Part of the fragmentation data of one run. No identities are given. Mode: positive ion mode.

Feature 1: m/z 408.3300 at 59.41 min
69.0706 14
188.1069 2
323.1275 94
335.1275 52
349.1432 15
389.1746 10
390.1779 7
391.1900 100
391.2960 1
408.3258 56

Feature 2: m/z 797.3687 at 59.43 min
59.0500 1
69.0706 3
184.0733 33
185.0768 1
323.1275 26
324.1306 1
335.1274 11
349.1433 3
389.1743 100
390.1778 26
391.1901 57
392.1933 4

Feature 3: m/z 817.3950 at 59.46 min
69.0706 4
184.0733 2
297.2785 2
323.1273 40
324.1307 5
335.1273 15
336.1308 2
349.1431 3
389.1743 9
390.1778 9
391.1898 100
392.1933 16
393.1961 2
408.3259 2

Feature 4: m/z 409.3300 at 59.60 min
69.0706 17
267.1741 1
323.1275 100
324.1309 12
335.1274 55
336.1310 7
349.1431 16
350.1465 2
363.1591 1
373.1798 1
391.1900 97
391.3000 2
392.1934 15
392.3069 1
409.3297 9

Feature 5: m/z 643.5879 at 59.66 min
59.0500 4
59.0612 1
71.0863 1
73.0291 1
87.0447 2
89.0603 3
117.0912 2
133.0860 3
137.0085 2
153.0034 17
155.0190 17
171.0139 100
172.0129 2
194.0301 2
311.2949 1
312.2977 3
313.3000 1
365.1363 2
373.2941 2
389.2901 5
391.3056 67
392.3079 5
407.3008 17
408.3017 1
601.4870 2
602.4882 2
625.5790 1
643.5871 17

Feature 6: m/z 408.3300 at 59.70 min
69.0706 14
188.1069 2
323.1276 93
335.1275 52
349.1432 15
373.1802 1
389.1745 5
390.1780 2
391.1901 100
391.2991 1
408.3258 47

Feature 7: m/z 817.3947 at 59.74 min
59.0612 1
69.0707 5
89.0603 2
133.0860 2
184.0734 5
297.2788 9
298.2821 1
323.1277 42
324.1311 4
335.1275 19
336.1310 2
349.1435 3
355.0694 1
389.1748 5
390.1784 5
391.1902 100
392.1937 11
393.1965 1
408.3269 1
600.5059 1

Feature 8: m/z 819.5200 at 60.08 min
69.0706 8
83.0861 4
109.1015 2
173.0959 4
175.1116 6
191.1066 48
192.1099 2
213.1272 3
215.1430 7
231.1376 3
269.1900 2
309.2781 2
311.2944 4
323.1277 9
323.2368 3
324.1313 3
335.1276 5
336.1302 2
389.1747 2
390.1778 3
391.1902 21
392.1937 12
393.1957 3
393.3148 41
394.3185 6
411.3255 100
412.3288 17
413.2662 3

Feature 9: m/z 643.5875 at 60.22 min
59.0500 2
73.0291 1
89.0603 2
117.0912 1
133.0860 2
137.0086 3
153.0034 18
155.0190 16
171.0140 100
172.0132 2
194.0301 1
297.2787 2
298.2821 2
299.2852 1
311.2944 2
312.2977 3
313.3017 2
365.1360 1
373.2942 1
389.2901 6
391.3057 67
392.3080 5
407.3008 15
408.3042 1
601.4859 1
602.4880 2
625.5768 1
643.5873 18

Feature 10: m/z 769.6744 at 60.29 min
59.0500 7
59.0612 4
89.0602 6
184.0734 97
197.0117 11
198.9909 7
213.0066 29
214.9859 21
229.0015 90
230.9809 7
231.0171 5
232.9964 17
247.0120 31
248.9911 6
267.0899 14
281.1055 15
283.0850 8
297.1007 11
299.0793 7
309.2788 4
310.2821 4
311.2955 9
435.2776 20
449.2945 10
451.2716 8
517.3918 5
601.5173 8
769.6738 100

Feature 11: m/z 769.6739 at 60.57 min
89.0603 4
109.1015 3
184.0734 60
197.0117 13
198.9910 6
213.0065 24
214.9857 20
229.0015 79
230.0015 3
230.9802 4
231.0172 4
232.9964 16
247.0120 36
248.9914 6
267.0899 11
281.1054 16
283.0849 8
297.1003 10
299.0795 6
309.2792 4
310.2820 3
311.2948 10
435.2776 19
449.2937 9
451.2729 7
517.3933 5
601.5182 6
769.6737 100

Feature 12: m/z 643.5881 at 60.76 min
59.0500 1
89.0603 1
137.0084 3
153.0033 18
155.0189 16
171.0138 100
172.0126 2
194.0297 1
311.2944 1
312.2979 2
373.2946 1
389.2896 5
391.3053 66
392.3075 5
407.3003 17
408.3043 1
414.3231 1
601.4866 1
602.4886 1
625.5754 1
643.5867 17

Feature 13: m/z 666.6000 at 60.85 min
59.0500 3
89.0603 1
117.0913 2
133.0860 1
137.0085 2
153.0034 18
155.0191 17
171.0140 100
172.0128 2
194.0300 2
297.2788 1
309.2786 2
311.2945 2
323.2946 1
359.0287 1
373.2940 1
389.2899 4
391.3058 52
392.3083 4
407.3008 12
408.3027 1
643.5873 9
644.5894 2

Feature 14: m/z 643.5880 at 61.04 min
59.0500 1
137.0085 2
153.0034 19
155.0191 17
171.0140 100
172.0128 2
311.2941 1
312.2979 2
313.3003 1
373.2936 1
389.2898 6
391.3058 68
392.3078 6
407.3008 16
408.3029 1
601.4850 1
602.4885 1
625.5734 2
643.5875 17

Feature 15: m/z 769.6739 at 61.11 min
89.0602 4
133.0860 4
184.0734 40
197.0116 14
198.9907 6
213.0064 25
214.9856 21
226.9513 5
229.0014 79
230.0013 3
230.9802 3
231.0171 3
232.9961 14
247.0119 32
248.9908 6
267.0898 14
281.1055 16
283.0849 11
297.1009 8
299.0802 6
311.2945 20
377.3200 5
435.2776 17
449.2933 10
451.2713 6
465.2880 3
517.3916 5
769.6733 100

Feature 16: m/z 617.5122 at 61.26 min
54.9558 2
55.9051 2
59.0499 3
73.0293 2
76.8994 2
83.0080 2
89.0603 4
90.0909 3
97.9724 2
121.1011 3
158.8154 3
199.2202 3
222.9526 3
241.8113 3
256.8823 3
261.2686 3
279.9254 3
344.0980 3
438.0397 3
546.3326 3
614.1970 3
617.5115 100

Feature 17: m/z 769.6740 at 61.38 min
89.0603 2
123.1169 2
184.0733 20
197.0117 12
198.9909 7
213.0065 25
214.9857 20
217.0020 3
229.0014 71
230.9809 2
231.0168 2
232.9963 16
247.0119 34
248.9913 7
267.0898 11
281.1054 15
283.0848 10
297.1005 8
299.0800 6
310.2816 2
311.2945 22
312.2980 5
435.2781 17
449.2928 8
451.2720 5
517.3923 2
733.0474 2
769.6735 100

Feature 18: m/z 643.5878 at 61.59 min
137.0086 2
153.0033 12
155.0190 14
171.0139 100
172.0136 2
312.2980 3
389.2889 4
391.3056 65
392.3078 6
407.3008 17
643.5865 15

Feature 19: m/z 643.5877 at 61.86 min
153.0034 11
155.0190 14
171.0139 100
172.0135 2
389.2888 4
391.3056 64
392.3087 5
407.3004 17
625.5769 2
643.5870 15

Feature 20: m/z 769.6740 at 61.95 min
87.0446 2
89.0603 5
184.0737 9
197.0117 13
198.9911 7
213.0065 28
214.9859 16
217.0013 2
229.0015 84
230.9810 2
231.0175 5
232.9964 12
247.0122 35
248.9913 5
267.0901 9
281.1054 16
283.0853 7
297.1012 8
299.0796 5
301.0953 2
311.2944 23
312.2975 7
317.0894 2
435.2786 14
449.2935 11
451.2725 9
517.3909 4
769.6740 100

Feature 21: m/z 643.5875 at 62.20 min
60.0554 1
63.0490 1
117.0916 1
132.9052 3
136.9692 1
137.0086 2
153.0034 18
155.0191 15
156.9987 2
171.0140 100
172.0134 2
196.9044 1
199.1228 1
295.8260 1
312.2981 3
313.2759 2
342.3076 2
356.1303 1
384.3874 1
389.2902 7
391.3058 72
392.3082 5
407.3005 16
643.5876 15

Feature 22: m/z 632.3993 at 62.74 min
80.9042 1
96.0806 1
130.0635 1
163.8370 1
218.9710 1
265.2526 2
283.2629 4
311.2942 6
368.3878 6
387.0023 1
396.8420 1
431.9662 1
478.2269 1
561.3625 5
632.4003 100

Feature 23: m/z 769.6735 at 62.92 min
76.0572 4
102.0917 4
128.8882 3
129.0757 4
136.0609 3
184.0734 7
197.0113 16
198.9910 4
210.9904 4
213.0062 35
214.9854 16
229.0015 84
232.9963 14
247.0119 28
248.9907 6
267.0895 5
281.1051 12
283.0839 4
297.1003 15
299.0789 4
301.0951 3
311.2943 14
322.8385 4
393.0932 4
435.2773 7
449.2936 12
502.2389 3
769.6739 100

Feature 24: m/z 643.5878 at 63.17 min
59.0500 2
125.0960 1
138.9593 1
153.0036 11
155.0189 17
159.1603 1
171.0139 100
172.0135 2
248.7558 1
263.8164 1
389.2879 1
391.3058 67
392.3076 6
407.3008 13
447.5227 1
449.8897 2
475.4401 1
487.4725 1
523.3678 2
602.4871 2
609.4671 1
621.3037 1
643.5877 16

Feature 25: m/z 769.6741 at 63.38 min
89.0603 2
132.9050 2
184.0730 8
197.0119 19
198.9906 3
212.7572 2
213.0065 27
214.9857 22
229.0014 85
230.0011 3
231.0174 2
232.9964 15
247.0118 34
248.0114 2
248.9910 3
267.0896 10
281.1051 17
283.0849 7
297.1007 13
299.0793 6
301.0952 2
311.2945 10
435.2771 15
449.2931 9
451.2725 6
517.3920 6
587.8160 2
769.6735 100

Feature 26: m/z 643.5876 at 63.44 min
137.0087 1
153.0035 12
155.0191 18
171.0140 100
172.0132 3
197.8461 1
373.2927 1
389.2917 4
391.3059 68
392.3080 5
407.3004 19
408.3044 1
602.4875 1
625.5776 2
643.5878 20

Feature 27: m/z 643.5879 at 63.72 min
95.0862 1
153.0033 12
155.0190 16
171.0139 100
172.0136 4
373.2951 1
389.2896 6
391.3056 68
392.3077 7
407.3005 18
408.3027 1
540.8000 1
643.5874 15

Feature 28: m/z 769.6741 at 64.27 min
138.0702 3
184.0734 4
197.0115 14
198.9902 3
213.0067 19
214.9859 20
229.0012 79
230.9809 4
232.9965 11
247.0120 28
267.0895 12
281.1055 12
283.0851 10
284.1824 3
297.0997 3
311.2943 3
326.2330 3
412.7887 3
435.2780 17
449.2933 12
451.2722 4
452.7445 3
487.9338 4
542.5198 3
589.5629 3
647.7346 3
710.0282 3
769.6732 100

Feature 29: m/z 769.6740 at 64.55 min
89.0602 2
184.0732 7
197.0116 17
198.9909 8
210.9908 3
213.0064 26
214.9859 20
229.0014 81
230.9805 2
231.0168 3
232.9965 13
247.0119 31
248.9914 6
267.0893 12
281.1048 17
283.0846 8
297.1004 8
299.0799 6
368.4233 2
435.2778 17
449.2932 7
451.2726 7
452.2764 2
517.3925 3
652.2831 2
732.9360 5
734.1325 2
769.6736 100

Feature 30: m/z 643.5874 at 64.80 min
137.0086 1
153.0033 14
155.0191 15
171.0139 100
172.0135 1
306.1299 1
373.2954 1
389.2903 4
391.3057 75
392.3072 4
407.3002 18
582.4677 1
601.8337 1
625.5805 1
643.5874 17

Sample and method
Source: Aspergillus nidulans
Acquired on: Q Exactive
Preparation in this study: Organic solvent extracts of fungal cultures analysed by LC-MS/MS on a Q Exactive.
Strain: FGSC A4
Extract: organic solvent extract
Genotype: wild type
Dataset: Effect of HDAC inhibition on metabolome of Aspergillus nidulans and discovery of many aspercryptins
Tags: HDAC inhibition, natural products, Secondary Metabolites, aspercryptin, fellutamide
Accession: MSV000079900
